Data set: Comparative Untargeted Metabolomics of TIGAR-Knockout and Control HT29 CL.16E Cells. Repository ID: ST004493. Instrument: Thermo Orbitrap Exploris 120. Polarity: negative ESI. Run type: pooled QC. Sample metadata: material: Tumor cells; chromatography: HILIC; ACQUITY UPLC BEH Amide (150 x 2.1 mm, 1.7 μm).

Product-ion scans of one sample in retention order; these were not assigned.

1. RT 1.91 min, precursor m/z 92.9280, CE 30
{"mz": 92.928, "i": 1.000}
{"mz": 66.010, "i": 0.037}
{"mz": 65.015, "i": 0.031}
{"mz": 65.998, "i": 0.005}

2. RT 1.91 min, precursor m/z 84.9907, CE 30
{"mz": 84.991, "i": 1.000}
{"mz": 41.999, "i": 0.146}
{"mz": 57.994, "i": 0.115}
{"mz": 40.007, "i": 0.109}
{"mz": 56.919, "i": 0.076}
{"mz": 63.040, "i": 0.074}

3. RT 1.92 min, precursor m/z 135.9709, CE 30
{"mz": 109.942, "i": 1.000}

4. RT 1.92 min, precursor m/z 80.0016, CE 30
{"mz": 80.002, "i": 1.000}
{"mz": 79.957, "i": 0.741}
{"mz": 79.018, "i": 0.285}
{"mz": 78.919, "i": 0.180}

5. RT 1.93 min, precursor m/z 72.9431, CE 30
{"mz": 44.998, "i": 1.000}
{"mz": 72.943, "i": 0.884}
{"mz": 45.358, "i": 0.194}
{"mz": 66.313, "i": 0.192}
{"mz": 71.438, "i": 0.160}

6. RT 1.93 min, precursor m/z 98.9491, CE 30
{"mz": 98.949, "i": 1.000}
{"mz": 60.993, "i": 0.156}
{"mz": 72.993, "i": 0.096}
{"mz": 61.988, "i": 0.083}
{"mz": 66.884, "i": 0.068}

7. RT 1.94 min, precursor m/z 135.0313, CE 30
{"mz": 109.942, "i": 1.000}

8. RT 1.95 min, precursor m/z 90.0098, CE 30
{"mz": 90.010, "i": 1.000}
{"mz": 72.943, "i": 0.096}
{"mz": 47.908, "i": 0.076}

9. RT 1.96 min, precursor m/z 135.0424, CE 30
{"mz": 109.942, "i": 1.000}
{"mz": 66.010, "i": 0.033}

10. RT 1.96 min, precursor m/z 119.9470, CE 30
{"mz": 93.021, "i": 1.000}
{"mz": 61.988, "i": 0.642}
{"mz": 79.957, "i": 0.559}
{"mz": 66.010, "i": 0.185}
{"mz": 41.015, "i": 0.088}
{"mz": 119.947, "i": 0.063}
{"mz": 76.970, "i": 0.063}
{"mz": 89.965, "i": 0.050}
{"mz": 73.029, "i": 0.044}
{"mz": 41.998, "i": 0.040}

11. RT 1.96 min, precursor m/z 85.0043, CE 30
{"mz": 85.004, "i": 1.000}
{"mz": 41.999, "i": 0.297}

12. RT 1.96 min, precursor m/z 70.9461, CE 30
{"mz": 70.946, "i": 1.000}
{"mz": 43.944, "i": 0.125}
{"mz": 43.929, "i": 0.124}
{"mz": 66.994, "i": 0.122}
